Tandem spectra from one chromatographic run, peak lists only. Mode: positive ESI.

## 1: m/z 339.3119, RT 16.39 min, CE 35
210.190 343
252.332 57
280.298 999

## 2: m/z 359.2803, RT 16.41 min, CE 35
244.234 383
272.310 112
300.248 999
301.234 168

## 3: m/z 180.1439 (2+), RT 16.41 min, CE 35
58.077 369
59.054 442
60.121 200
201.160 131
216.167 709
217.187 105
286.196 999
287.299 158
300.319 498
301.235 310

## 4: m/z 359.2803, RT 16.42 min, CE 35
245.234 267
272.319 34
273.282 112
301.257 999

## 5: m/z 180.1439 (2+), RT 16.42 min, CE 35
58.025 391
59.150 457
60.107 213
201.205 182
216.214 812
217.253 125
286.253 999
287.256 227
300.252 505
301.234 377

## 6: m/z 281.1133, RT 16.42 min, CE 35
106.071 77
135.030 222
152.096 999
264.166 91

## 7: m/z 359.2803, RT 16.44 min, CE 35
244.265 398
245.295 65
272.287 121
273.293 22
300.228 999
301.230 187

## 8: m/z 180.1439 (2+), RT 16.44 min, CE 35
58.038 410
59.091 437
60.016 200
201.201 122
216.177 666
286.230 999
287.153 179
300.297 443
301.209 358
302.333 105

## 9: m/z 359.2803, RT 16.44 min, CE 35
244.222 145
245.267 268
272.300 32
273.283 104
300.257 184
301.257 999

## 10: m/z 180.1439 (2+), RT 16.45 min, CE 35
58.051 401
59.058 494
60.059 211
201.120 158
216.235 758
286.253 999
287.220 247
300.262 539
301.244 402
302.267 149

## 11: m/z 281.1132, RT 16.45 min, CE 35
106.080 83
135.075 229
152.050 999
263.146 22
264.138 110

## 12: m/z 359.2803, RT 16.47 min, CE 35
244.226 398
245.209 65
272.262 127
300.297 999
301.285 155

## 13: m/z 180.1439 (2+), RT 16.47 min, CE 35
58.044 379
59.049 414
60.050 190
201.132 111
216.187 697
286.225 999
287.289 139
300.279 452
301.267 302
302.290 91

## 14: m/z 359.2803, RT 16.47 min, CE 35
244.277 177
245.239 326
273.285 119
301.294 999

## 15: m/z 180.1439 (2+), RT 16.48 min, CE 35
58.018 359
59.076 440
60.072 193
201.158 131
216.189 659
217.176 106
286.267 999
287.275 179
300.302 439
301.219 346

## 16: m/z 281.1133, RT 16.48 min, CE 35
106.135 83
135.028 215
152.057 999
263.033 31
264.126 100
265.088 27

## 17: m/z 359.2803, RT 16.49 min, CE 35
244.210 393
245.118 58
272.264 122
273.303 23
300.256 999
301.364 168

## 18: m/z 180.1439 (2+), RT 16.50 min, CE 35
58.066 410
59.076 453
60.076 198
201.143 144
216.197 761
286.198 999
287.309 157
300.328 555
301.251 342
302.288 128

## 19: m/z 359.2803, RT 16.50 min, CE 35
244.228 173
245.242 335
272.241 29
301.260 999

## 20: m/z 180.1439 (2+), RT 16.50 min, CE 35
58.062 328
59.018 457
60.067 234
201.147 106
216.158 657
217.268 102
286.228 999
287.224 172
300.240 501
301.263 347

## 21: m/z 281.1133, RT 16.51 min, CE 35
106.109 77
135.097 220
152.104 999
182.169 26
263.054 58
264.147 98
265.116 86

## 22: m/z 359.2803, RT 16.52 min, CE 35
244.238 425
245.243 60
272.286 129
300.217 999
301.229 204

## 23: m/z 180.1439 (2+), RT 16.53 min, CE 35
58.062 332
59.056 434
60.134 176
201.248 145
216.208 702
286.261 999
287.263 133
300.261 463
301.197 372
302.282 103

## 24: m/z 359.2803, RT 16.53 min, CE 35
245.260 274
272.295 34
273.264 105
300.216 207
301.256 999

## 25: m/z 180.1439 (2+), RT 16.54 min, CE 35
58.049 410
59.060 448
60.135 191
201.210 138
216.189 764
217.222 130
286.256 999
287.251 244
300.315 516
301.311 356

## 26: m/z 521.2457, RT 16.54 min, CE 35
329.091 74
476.086 999

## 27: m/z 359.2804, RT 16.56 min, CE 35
244.177 421
245.184 64
272.275 137
300.223 999
301.253 186

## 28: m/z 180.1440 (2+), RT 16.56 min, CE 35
58.070 329
59.089 440
60.099 167
201.232 115
216.202 709
286.240 999
287.222 132
300.299 498
301.301 329
302.300 70

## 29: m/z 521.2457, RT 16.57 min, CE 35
329.130 69
476.034 999

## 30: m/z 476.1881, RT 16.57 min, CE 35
148.094 36
291.047 99
301.104 55
329.067 999
346.995 21
458.024 74

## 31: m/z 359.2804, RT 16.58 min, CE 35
244.235 165
245.189 359
272.237 43
301.260 999

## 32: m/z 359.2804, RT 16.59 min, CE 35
244.252 392
245.211 58
272.263 126
273.295 26
300.260 999
301.297 179

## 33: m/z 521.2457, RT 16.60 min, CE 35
329.113 54
476.064 999

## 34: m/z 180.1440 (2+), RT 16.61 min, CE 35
58.048 354
59.039 433
60.053 169
216.214 720
217.276 97
286.193 999
287.214 129
300.279 420
301.200 300
302.299 105

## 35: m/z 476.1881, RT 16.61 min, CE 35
148.107 36
291.128 108
301.160 59
329.031 999
458.202 71

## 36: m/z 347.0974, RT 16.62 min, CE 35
127.038 40
213.069 82
225.002 28
230.997 200
243.138 53
282.994 50
311.068 54
327.922 82
328.779 999

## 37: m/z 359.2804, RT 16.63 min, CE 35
244.219 414
245.287 61
272.259 117
300.264 999
301.217 188

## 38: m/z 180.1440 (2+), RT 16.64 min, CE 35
58.042 406
59.020 453
60.077 185
201.278 144
216.203 750
286.194 999
287.290 212
300.270 489
301.212 411
302.286 102

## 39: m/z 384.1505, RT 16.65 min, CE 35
119.086 156
231.197 24
248.938 110
330.155 21
330.942 96
347.798 54
348.879 796
365.105 35
366.687 999

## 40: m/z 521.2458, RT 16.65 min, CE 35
329.119 59
390.306 29
427.137 26
475.424 109
476.082 999
502.990 27

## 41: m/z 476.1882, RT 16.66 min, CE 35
148.120 42
291.073 130
301.164 49
329.141 999
347.008 35
458.080 118

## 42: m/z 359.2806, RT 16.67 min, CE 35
244.198 404
245.275 63
272.236 127
273.290 26
300.281 999
301.285 172

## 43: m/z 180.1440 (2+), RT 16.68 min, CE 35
58.054 410
59.120 432
60.071 221
201.206 123
216.254 806
286.283 999
287.278 217
300.212 502
301.234 496
302.232 112

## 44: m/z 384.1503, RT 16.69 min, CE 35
118.981 172
231.112 68
248.768 118
312.049 84
331.001 92
338.102 68
348.127 149
348.838 703
366.166 497
366.835 999

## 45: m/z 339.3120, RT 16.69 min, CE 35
177.162 25
210.252 355
235.183 31
280.241 999
321.161 28
323.011 21

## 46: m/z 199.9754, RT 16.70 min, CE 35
74.097 54
154.183 27
158.967 999
176.849 34

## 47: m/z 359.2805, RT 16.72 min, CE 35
244.241 378
245.275 60
272.245 114
273.282 20
300.249 999
301.285 177
314.119 23
340.196 22
341.996 21

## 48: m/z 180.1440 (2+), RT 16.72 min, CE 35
58.056 403
59.035 567
60.122 223
201.167 121
216.227 926
217.257 145
286.175 999
287.313 231
300.329 660
301.270 403

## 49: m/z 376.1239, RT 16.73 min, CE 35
177.059 491
189.120 828
200.979 252
219.185 631
230.858 484
248.169 272
266.084 332
305.007 999
323.092 345
341.016 851

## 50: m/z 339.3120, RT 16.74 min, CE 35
210.148 383
252.266 55
280.252 999
323.174 26

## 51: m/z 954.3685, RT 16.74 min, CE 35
275.841 49
329.124 64
476.072 166
479.086 999
525.362 45
532.267 119
678.981 437
679.606 49
807.194 121
936.069 155

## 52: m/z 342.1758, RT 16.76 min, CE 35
117.056 135
162.953 628
323.269 64
324.663 999

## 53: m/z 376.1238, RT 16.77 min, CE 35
127.032 291
177.123 474
189.137 905
219.167 586
230.954 513
248.044 330
266.071 293
304.995 999
322.948 323
341.075 735

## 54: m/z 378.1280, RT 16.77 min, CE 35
179.057 431
189.037 732
203.149 217
221.145 518
230.981 401
248.124 317
266.038 237
306.986 999
325.010 381
342.955 890

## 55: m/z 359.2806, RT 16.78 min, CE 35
244.231 356
272.294 117
300.255 999
341.045 25

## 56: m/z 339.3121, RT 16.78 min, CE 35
210.233 390
280.276 999
321.092 29

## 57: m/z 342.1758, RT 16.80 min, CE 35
117.077 140
162.973 683
324.691 999

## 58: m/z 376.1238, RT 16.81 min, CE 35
177.069 538
189.122 999
201.116 265
219.108 531
230.856 633
248.169 370
266.075 319
305.049 956
323.051 378
340.993 786

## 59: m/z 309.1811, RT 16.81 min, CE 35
100.121 999
291.065 23

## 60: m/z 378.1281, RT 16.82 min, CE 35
127.045 236
179.116 406
189.118 813
221.069 461
231.139 269
248.138 217
266.052 257
306.909 999
325.225 260
343.096 615

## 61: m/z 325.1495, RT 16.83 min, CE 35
117.104 491
163.013 999
210.225 170
221.183 111
266.267 460
278.990 110
283.927 152
288.950 27
307.099 219
316.345 53

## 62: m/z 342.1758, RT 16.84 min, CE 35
117.060 197
162.933 999

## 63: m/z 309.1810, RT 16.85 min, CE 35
100.079 999

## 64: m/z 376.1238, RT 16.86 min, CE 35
177.130 523
189.135 839
201.014 361
219.190 569
231.031 522
248.121 317
266.072 293
304.989 999
323.153 361
340.910 972

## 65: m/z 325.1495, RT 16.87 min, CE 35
163.032 705
210.238 384
266.273 999
278.977 300
283.062 84
284.043 217
307.071 327
308.083 66
309.028 106
315.814 67

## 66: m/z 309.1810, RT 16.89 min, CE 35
100.058 999
267.923 53
290.918 41

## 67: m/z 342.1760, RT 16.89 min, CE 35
117.133 133
163.129 503
180.158 23
297.092 21
298.194 21
322.310 33
324.713 999

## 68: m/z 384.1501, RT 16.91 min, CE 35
348.206 41
348.926 215
366.805 999

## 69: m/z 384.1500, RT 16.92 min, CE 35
330.913 20
348.819 220
366.796 999

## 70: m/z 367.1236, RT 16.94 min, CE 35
118.938 31
127.054 25
231.037 210
249.024 121
312.955 31
325.829 28
329.954 69
330.704 146
348.132 112
348.951 999

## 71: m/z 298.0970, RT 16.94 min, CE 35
136.055 999
163.062 63
253.250 155
256.948 36
280.095 41
282.184 38

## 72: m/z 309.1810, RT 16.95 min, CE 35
100.126 999
117.095 91
174.985 105
232.970 49
263.004 57
267.222 56
267.976 384
272.902 40
290.983 367
299.947 51

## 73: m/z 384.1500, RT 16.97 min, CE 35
330.807 41
348.374 77
349.029 204
366.286 324
366.960 999

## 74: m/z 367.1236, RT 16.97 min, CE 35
127.154 31
230.927 226
249.144 85
312.689 37
325.923 50
330.075 107
330.921 150
347.406 36
348.302 205
348.918 999

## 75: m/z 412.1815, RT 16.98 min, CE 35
127.009 172
230.941 473
330.356 195
348.788 999
354.358 174
366.445 664
367.118 402
367.970 215
393.958 472
396.932 199

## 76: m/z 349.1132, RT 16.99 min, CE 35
126.947 123
229.035 159
230.972 563
249.199 220
303.101 128
304.944 132
307.872 531
313.145 142
330.974 999
339.693 111

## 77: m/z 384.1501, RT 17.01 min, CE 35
230.988 21
330.200 24
330.878 36
348.222 42
348.953 225
366.768 999

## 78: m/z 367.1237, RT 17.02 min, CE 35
231.014 201
238.205 37
249.078 127
305.255 41
325.958 51
329.217 41
330.351 152
348.285 180
349.063 999
357.872 44

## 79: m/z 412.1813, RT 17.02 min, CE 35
231.013 357
313.806 245
330.352 249
339.951 253
347.896 297
348.906 920
376.215 337
377.237 467
394.195 999
395.271 250

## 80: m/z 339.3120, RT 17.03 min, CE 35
177.166 24
252.292 81
280.301 999
321.121 51
322.340 20
323.106 24

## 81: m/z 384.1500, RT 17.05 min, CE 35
231.101 21
248.935 26
277.318 23
330.403 45
331.033 43
348.764 374
366.265 452
366.918 999
374.905 52

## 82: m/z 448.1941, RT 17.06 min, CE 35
259.201 999
284.114 543
301.230 595
302.229 89
319.289 317
388.140 139
402.178 113
406.208 474
430.164 582
431.305 144

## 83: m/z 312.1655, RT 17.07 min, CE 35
133.113 999
221.110 83
222.105 67
267.026 260
271.143 83
284.010 289
294.136 236
294.876 294
296.255 100
297.043 80

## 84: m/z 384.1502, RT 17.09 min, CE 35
248.992 24
330.193 23
330.890 28
348.025 48
348.863 272
366.196 184
366.874 999

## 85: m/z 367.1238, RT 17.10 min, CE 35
231.126 168
238.217 50
248.994 193
312.756 42
325.918 61
330.404 143
348.065 93
348.835 999
349.975 26
357.756 75

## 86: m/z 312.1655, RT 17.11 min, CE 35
114.101 245
115.155 229
133.047 999
222.096 118
267.116 754
270.911 362
284.135 541
294.086 352
294.791 393
297.003 190

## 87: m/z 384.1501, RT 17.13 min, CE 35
348.851 251
366.788 999

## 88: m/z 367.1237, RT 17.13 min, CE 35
231.029 203
249.005 132
325.977 55
330.190 89
330.885 72
348.300 377
348.951 999
349.958 21
351.134 29
357.961 24

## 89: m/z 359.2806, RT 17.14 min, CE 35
114.073 999
272.325 21
286.340 58
300.202 212
314.270 391
341.088 32

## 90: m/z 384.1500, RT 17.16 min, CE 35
348.217 40
348.958 228
366.179 187
366.843 999

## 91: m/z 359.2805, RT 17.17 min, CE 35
114.133 999
244.184 160
261.158 22
286.273 58
300.311 86
314.251 371
341.181 22

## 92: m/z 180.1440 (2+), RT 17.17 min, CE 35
72.076 55
114.165 999
115.243 53
120.083 75
218.216 297
219.345 43
246.205 460
247.276 51

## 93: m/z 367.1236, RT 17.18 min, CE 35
230.972 140
248.952 156
312.940 32
330.829 88
348.155 96
348.900 999
358.245 26

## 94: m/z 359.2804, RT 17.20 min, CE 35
114.119 999
244.268 145
245.277 24
286.289 70
300.209 73
314.321 360
315.300 81
341.139 23

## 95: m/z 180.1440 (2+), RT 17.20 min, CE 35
72.129 50
114.119 999
115.241 47
120.108 81
218.233 311
219.275 27
246.186 465
247.162 55

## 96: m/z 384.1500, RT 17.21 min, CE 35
348.021 32
348.920 285
366.239 145
366.957 999

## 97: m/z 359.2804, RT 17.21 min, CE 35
115.151 777
244.193 133
245.275 305
287.280 157
300.276 50
301.242 168
314.220 152
315.304 999
342.264 149
343.242 74

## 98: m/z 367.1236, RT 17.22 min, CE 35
231.040 136
238.133 39
248.909 124
298.127 51
321.078 40
330.291 88
330.932 84
348.300 210
348.983 999
357.778 159

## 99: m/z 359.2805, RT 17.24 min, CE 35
114.131 999
115.131 69
244.169 177
245.169 26
286.342 67
300.211 81
313.658 37
314.312 355
315.275 71
341.117 30

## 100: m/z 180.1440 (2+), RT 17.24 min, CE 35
72.158 56
114.123 999
115.224 52
120.066 91
218.227 305
219.309 31
246.231 463
247.279 52
314.345 20

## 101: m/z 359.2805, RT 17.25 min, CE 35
114.155 999
227.264 127
244.232 102
245.279 171
300.171 50
301.306 188
319.133 37
342.221 121
343.100 39
350.921 73

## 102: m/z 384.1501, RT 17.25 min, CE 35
231.151 20
348.869 295
366.777 999
377.778 23

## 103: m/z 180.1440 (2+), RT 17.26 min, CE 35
72.151 56
114.120 999
115.262 69
120.094 89
140.045 39
163.119 61
218.218 306
219.231 33
246.196 382
247.255 75

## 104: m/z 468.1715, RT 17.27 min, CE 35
184.117 31
202.236 74
220.143 999
221.204 40
423.074 26
450.185 29

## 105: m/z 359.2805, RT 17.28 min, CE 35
114.139 999
215.148 21
244.200 262
296.296 21
300.313 248
314.311 419
341.106 110

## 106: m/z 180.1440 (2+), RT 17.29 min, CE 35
72.152 51
114.086 999
115.232 58
120.091 77
139.009 21
216.279 22
218.196 335
219.169 47
246.182 412
247.300 57

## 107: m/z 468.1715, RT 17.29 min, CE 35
184.200 28
202.113 48
203.154 76
220.095 999
221.239 939
425.179 84
451.042 155

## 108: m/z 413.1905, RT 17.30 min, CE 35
165.149 69
254.956 22
281.229 24
333.096 56
351.213 27
359.230 34
367.070 40
377.085 242
394.999 999
396.014 38

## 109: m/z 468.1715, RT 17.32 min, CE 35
184.113 27
202.086 71
220.113 999
221.257 34
450.059 35

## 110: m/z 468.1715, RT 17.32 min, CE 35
184.168 30
185.176 29
202.049 73
203.249 57
220.172 999
221.132 917
425.042 50
451.113 139

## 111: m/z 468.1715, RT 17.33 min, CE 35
184.229 37
202.134 77
220.136 999
221.182 114
222.215 212
452.072 86

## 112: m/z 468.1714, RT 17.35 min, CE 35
184.199 32
202.168 70
220.118 999
449.997 57

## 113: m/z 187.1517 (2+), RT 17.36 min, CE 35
58.028 217
59.089 221
60.158 168
157.746 103
216.235 148
286.215 999
287.217 187
300.310 80
314.287 391
315.318 141

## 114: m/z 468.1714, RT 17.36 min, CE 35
185.236 38
202.119 63
203.245 81
220.063 926
221.141 999
425.149 150
451.066 129

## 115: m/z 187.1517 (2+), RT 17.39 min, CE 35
58.076 179
59.031 182
60.134 115
157.775 106
216.254 133
286.215 999
287.255 222
300.391 82
314.264 367
315.251 121

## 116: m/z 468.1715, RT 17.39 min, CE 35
184.145 33
202.180 74
220.124 999
450.130 58

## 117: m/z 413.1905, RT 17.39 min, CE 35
165.048 76
333.225 70
359.055 29
377.222 212
394.943 999

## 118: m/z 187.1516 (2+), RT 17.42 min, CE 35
58.058 204
59.062 187
60.054 158
157.736 131
216.160 137
286.215 999
287.294 235
300.279 66
314.317 405
315.265 148

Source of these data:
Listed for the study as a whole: Physcomitrium patens, blank sample
Acquired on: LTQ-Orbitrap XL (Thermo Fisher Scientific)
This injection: tissue: gametophore; strain: Gransden; treatment: 18O treatment; organism: Physcomitrium patens
Project: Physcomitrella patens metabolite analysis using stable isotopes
